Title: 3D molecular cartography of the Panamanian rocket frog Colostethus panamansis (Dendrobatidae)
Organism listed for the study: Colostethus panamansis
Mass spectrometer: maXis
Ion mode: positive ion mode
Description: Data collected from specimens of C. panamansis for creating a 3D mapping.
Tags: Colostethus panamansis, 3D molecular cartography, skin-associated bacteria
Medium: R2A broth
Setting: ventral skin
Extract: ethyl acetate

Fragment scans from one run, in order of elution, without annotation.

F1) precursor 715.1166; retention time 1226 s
133.0838, 23.5; 166.0864, 20.2; 177.1110, 16.0; 188.1012, 15.3; 203.1322, 10.8; 210.1139, 24.0; 221.1385, 11.4; 226.9431, 8.9; 272.1581, 10.0; 276.1601, 18.1; 333.1871, 18.2; 341.3418, 9.9; 358.7758, 12.5; 481.2691, 9.0; 569.3158, 8.9; 713.3558, 10.2; 713.4553, 10.0; 715.1131, 100.0

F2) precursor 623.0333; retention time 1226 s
289.9464, 6.2; 331.9532, 15.7; 333.9539, 8.7; 351.9613, 10.6; 352.9420, 6.9; 393.9691, 21.7; 395.9647, 7.7; 413.9748, 17.2; 415.9718, 11.9; 455.9843, 23.2; 475.9904, 28.3; 477.9886, 41.3; 478.9882, 7.0; 540.0043, 90.1; 541.0145, 7.8; 558.0157, 33.6; 559.0184, 7.0; 623.0302, 100.0

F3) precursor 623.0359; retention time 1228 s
269.9338, 7.4; 291.9398, 7.3; 292.9223, 7.4; 331.9576, 12.1; 351.9639, 11.3; 393.9686, 16.4; 413.9764, 27.6; 415.9713, 18.6; 416.9635, 7.1; 455.9887, 16.5; 475.9949, 18.0; 477.9877, 42.0; 478.9788, 8.6; 540.0040, 86.6; 541.0068, 14.5; 558.0178, 42.0; 559.0259, 7.9; 623.0320, 100.0

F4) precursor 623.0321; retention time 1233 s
269.9351, 5.9; 287.9460, 6.0; 289.9421, 9.2; 290.9243, 5.8; 331.9530, 13.3; 351.9591, 8.5; 353.9522, 5.4; 393.9693, 20.0; 413.9751, 15.0; 415.9703, 14.9; 455.9874, 21.5; 457.9835, 8.8; 475.9923, 21.6; 477.9889, 40.2; 540.0050, 100.0; 541.0091, 12.1; 558.0153, 30.2; 623.0316, 96.7

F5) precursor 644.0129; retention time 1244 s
95.0552, 10.2; 102.9591, 9.7; 191.0778, 6.3; 310.9165, 6.8; 354.0536, 6.8; 377.0096, 6.2; 415.7464, 7.1; 479.3916, 6.2; 502.8719, 7.1; 504.8047, 6.4; 524.3995, 6.9; 536.8005, 6.9; 540.0256, 8.9; 561.9516, 9.7; 590.7886, 6.5; 600.9686, 6.4; 602.0103, 8.8; 644.0134, 100.0

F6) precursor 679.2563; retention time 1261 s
146.0440, 6.2; 233.0789, 6.4; 288.2092, 6.5; 323.0362, 7.0; 337.1033, 39.6; 338.1149, 9.6; 342.0889, 9.3; 365.1358, 100.0; 366.1393, 8.7; 404.7324, 6.2; 415.9781, 6.7; 488.2960, 7.0; 516.7572, 6.4; 571.7656, 6.4; 596.9717, 6.1; 604.7141, 8.3; 609.8651, 7.3; 622.0491, 12.3
